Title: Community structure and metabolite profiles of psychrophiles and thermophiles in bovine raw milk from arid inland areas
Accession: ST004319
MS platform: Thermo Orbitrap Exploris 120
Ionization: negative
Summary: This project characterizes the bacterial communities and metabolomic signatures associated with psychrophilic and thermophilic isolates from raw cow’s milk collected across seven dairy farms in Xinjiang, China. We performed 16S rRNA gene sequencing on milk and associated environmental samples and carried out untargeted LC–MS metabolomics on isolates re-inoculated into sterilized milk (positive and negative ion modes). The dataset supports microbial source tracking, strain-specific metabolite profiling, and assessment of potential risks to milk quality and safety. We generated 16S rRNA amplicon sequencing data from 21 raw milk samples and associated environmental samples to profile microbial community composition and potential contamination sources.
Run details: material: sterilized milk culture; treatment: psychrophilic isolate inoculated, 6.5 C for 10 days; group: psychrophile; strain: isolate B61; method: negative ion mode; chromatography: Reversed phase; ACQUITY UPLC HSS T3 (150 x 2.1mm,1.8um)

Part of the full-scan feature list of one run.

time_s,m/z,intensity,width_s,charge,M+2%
5,140.9862,1.8e4,4,-,-
5,112.9858,1.4e5,7,-,-
5,194.8876,1.5e4,4,-,-
6,114.9347,1.4e5,2,-,-
6,173.0554,2.0e4,3,-,-
6,271.8885,1.6e4,21,-,-
7,349.0077,1.8e4,6,-,-
8,173.0551,2.2e4,3,-,-
8,100.9337,3.5e4,22,-,-
8,129.0559,1.4e5,4,-,-
8,173.0358,1.8e4,5,-,-
8,275.8885,1.8e4,5,-,-
9,103.0403,1.3e4,10,-,-
9,399.7632,3.2e4,34,-,-
9,145.0984,1.5e4,14,-,-
10,114.9342,1.5e5,2,-,-
10,198.0044,1.5e4,4,-,-
10,272.9027,1.4e4,6,-,-
11,155.0463,1.3e4,2,-,-
11,173.0553,2.6e4,3,-,-
11,394.7644,3.1e4,33,-,-
11,116.9341,2.0e4,5,-,-
12,114.9342,1.4e5,3,-,-
12,173.0546,2.2e4,7,-,-
13,164.0718,1.4e4,5,-,-
13,129.0559,1.6e5,2,-,-
13,396.7628,2.4e4,13,-,-
13,397.7633,3.8e4,33,-,-
14,404.8861,1.7e4,29,-,-
14,400.7629,5.3e4,34,-,-
15,129.0559,1.5e5,2,-,-
15,140.9863,2.4e4,17,-,-
15,174.9618,1.4e4,4,-,-
15,195.8942,1.4e4,4,-,-
15,114.9342,1.4e5,5,-,-
16,292.8917,4.9e4,32,-,-
16,401.7626,1.8e4,7,-,-
16,173.0552,2.7e4,11,-,-
16,370.8690,2.6e4,24,-,-
16,312.8575,1.6e4,5,-,-
16,378.8152,1.4e4,13,-,-
17,390.8813,2.1e4,27,-,-
17,425.0705,1.4e4,11,-,-
17,372.8083,1.6e4,10,-,-
18,402.7647,2.7e4,14,-,-
18,447.8487,1.3e4,29,-,-
19,470.8595,1.6e4,12,-,-
19,398.7622,3.9e4,34,-,-
19,287.9118,1.6e4,20,-,-
19,126.0311,1.5e4,18,-,-
20,310.9022,5.7e4,33,-,-
20,220.9603,1.4e4,20,-,-
21,375.0057,3.6e4,25,-,-
21,293.8911,1.3e4,21,-,-
21,129.0559,1.5e5,6,-,-
22,118.9270,8.3e4,18,-,-
22,194.9244,2.0e4,10,-,-
23,173.0557,3.0e4,22,-,-
23,174.9473,1.5e4,16,-,-
24,194.8860,1.6e4,5,-,-
24,114.9342,1.3e5,4,-,-
24,276.9319,3.4e4,28,-,-
24,258.9212,1.6e4,14,-,-
24,467.8593,1.4e4,8,-,-
24,256.8805,1.4e4,16,-,-
24,311.9020,1.3e4,17,-,-
25,173.0357,2.0e4,16,-,-
25,112.9863,6.8e4,2,-,-
26,349.0075,2.3e4,8,-,-
26,472.8907,1.8e4,11,-,-
26,127.0402,1.4e4,14,-,-
26,335.9024,1.6e4,16,-,-
27,491.3417,2.0e5,2,1,13
27,129.0558,1.4e5,2,-,-
27,401.7626,1.3e4,17,-,-
27,201.1133,1.6e4,17,-,-
27,288.9091,3.8e4,32,-,-
27,210.9318,1.1e5,31,-,-
28,364.8893,1.9e4,7,-,-
28,129.0558,1.5e5,1,-,-
28,173.0355,2.0e4,4,-,-
28,140.0355,1.4e4,10,-,-
29,271.8968,1.3e4,19,-,-
29,425.9892,1.8e4,19,-,-
29,361.0266,1.3e4,16,-,-
30,100.9337,3.1e4,2,-,-
30,126.0311,1.7e4,3,-,-
30,468.8921,1.5e4,25,-,-
31,132.9236,2.5e4,11,-,-
31,209.9344,3.1e4,29,-,-
31,194.9244,1.9e4,10,-,-
31,211.9314,1.4e4,7,-,-
32,330.9988,2.7e4,30,-,-
32,140.9863,2.4e4,14,-,-
32,179.0350,1.6e4,30,-,-
33,129.0559,1.6e5,1,-,-
33,315.0210,1.7e4,7,-,-
33,173.0361,1.9e4,10,-,-
34,129.0559,1.4e5,1,-,-
35,336.8988,5.1e4,30,-,-
